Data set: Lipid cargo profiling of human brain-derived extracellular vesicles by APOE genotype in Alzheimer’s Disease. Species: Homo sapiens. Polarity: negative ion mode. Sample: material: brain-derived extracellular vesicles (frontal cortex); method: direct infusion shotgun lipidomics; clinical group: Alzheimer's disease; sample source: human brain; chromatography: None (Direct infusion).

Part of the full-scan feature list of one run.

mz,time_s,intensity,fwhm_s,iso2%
811.569,218,3.3e4,8,-
919.840,218,3.2e4,7,-
660.449,218,3.2e4,10,-
837.624,218,3.1e4,12,-
740.538,218,3.1e4,5,-
743.443,218,3.0e4,15,-
799.565,218,2.7e4,4,-
901.547,218,3.5e4,5,-
774.546,219,9.4e4,3,-
722.515,219,4.6e4,6,-
847.628,219,3.8e4,7,-
668.577,219,3.8e4,8,-
943.805,219,3.7e4,6,-
870.551,219,3.6e4,7,-
890.687,219,3.4e4,10,-
886.943,219,3.4e4,23,-
886.655,219,3.3e4,14,-
846.506,219,3.2e4,7,-
911.567,219,3.1e4,10,-
743.488,219,3.0e4,7,-
686.955,219,2.9e4,4,-
604.517,219,4.0e4,8,-
608.953,219,3.5e4,9,-
711.480,219,3.2e4,3,-
740.524,220,3.8e4,9,-
889.579,220,3.5e4,12,-
593.452,220,3.1e4,5,-
772.518,220,3.1e4,12,-
634.949,220,3.0e4,12,-
914.586,221,3.5e4,9,-
704.962,221,2.5e4,12,-
917.543,221,2.2e4,5,-
974.791,222,3.6e4,4,-
715.005,222,3.4e4,4,-
723.480,222,3.3e4,5,-
721.504,222,3.1e4,8,-
808.932,223,4.0e4,8,-
854.521,223,2.8e4,4,-
627.561,223,2.4e4,9,-
805.544,223,2.8e4,4,-
661.547,223,2.6e4,4,-
668.379,223,2.2e4,5,-
567.951,224,3.1e4,9,-
659.539,225,4.8e4,26,-
828.539,225,3.0e4,5,-
681.525,226,3.4e4,11,-
575.948,226,2.9e4,4,-
870.515,226,2.7e4,7,-
650.368,226,2.6e4,5,-
564.295,226,2.5e4,5,-
560.455,226,4.1e4,9,-
850.667,226,3.6e4,6,-
714.502,226,2.7e4,8,-
934.539,227,2.2e4,5,-
890.669,228,3.7e4,3,-
879.671,228,3.0e4,11,-
564.585,228,2.8e4,10,-
935.671,229,7.2e4,3,-
795.598,229,7.1e4,4,-
681.504,229,4.7e4,23,-
943.807,229,4.3e4,8,-
827.565,229,4.3e4,22,-
911.567,229,4.3e4,7,-
740.538,229,4.2e4,4,-
586.961,229,4.1e4,3,-
627.561,229,4.1e4,7,-
837.624,229,4.0e4,7,-
823.566,229,3.9e4,9,-
681.579,229,3.8e4,7,-
813.585,229,3.8e4,17,-
880.611,229,3.7e4,6,-
778.539,229,3.5e4,7,-
811.568,229,3.5e4,5,-
728.524,229,3.4e4,5,-
660.449,229,3.4e4,3,-
657.505,229,3.3e4,3,-
804.517,229,3.2e4,6,-
618.967,229,3.1e4,5,-
874.839,229,3.0e4,5,-
694.958,229,2.9e4,7,-
601.324,230,3.0e4,5,-
631.509,230,4.1e4,22,-
715.004,230,2.8e4,5,-
630.208,230,2.7e4,6,-
854.503,232,4.3e4,3,-
860.675,232,4.0e4,3,-
846.505,232,3.5e4,4,-
740.524,232,3.1e4,7,-
891.671,232,3.0e4,3,-
764.538,232,2.6e4,5,-
736.952,232,2.1e4,2,-
843.633,233,2.6e4,4,-
670.960,233,2.6e4,6,-
668.964,233,3.3e4,11,-
856.536,233,2.6e4,4,-
901.629,234,2.9e4,9,-
668.576,235,3.3e4,13,-
667.946,235,3.2e4,2,-
608.954,236,3.2e4,5,-
725.514,238,4.7e4,4,-
853.510,238,3.3e4,3,-
851.564,238,3.1e4,13,-
641.351,238,2.9e4,7,-
919.840,238,2.8e4,4,-
681.525,238,2.6e4,3,-
900.526,238,3.2e4,7,-
693.446,239,4.3e4,6,-
819.554,239,3.1e4,8,-
714.503,240,5.5e4,8,-
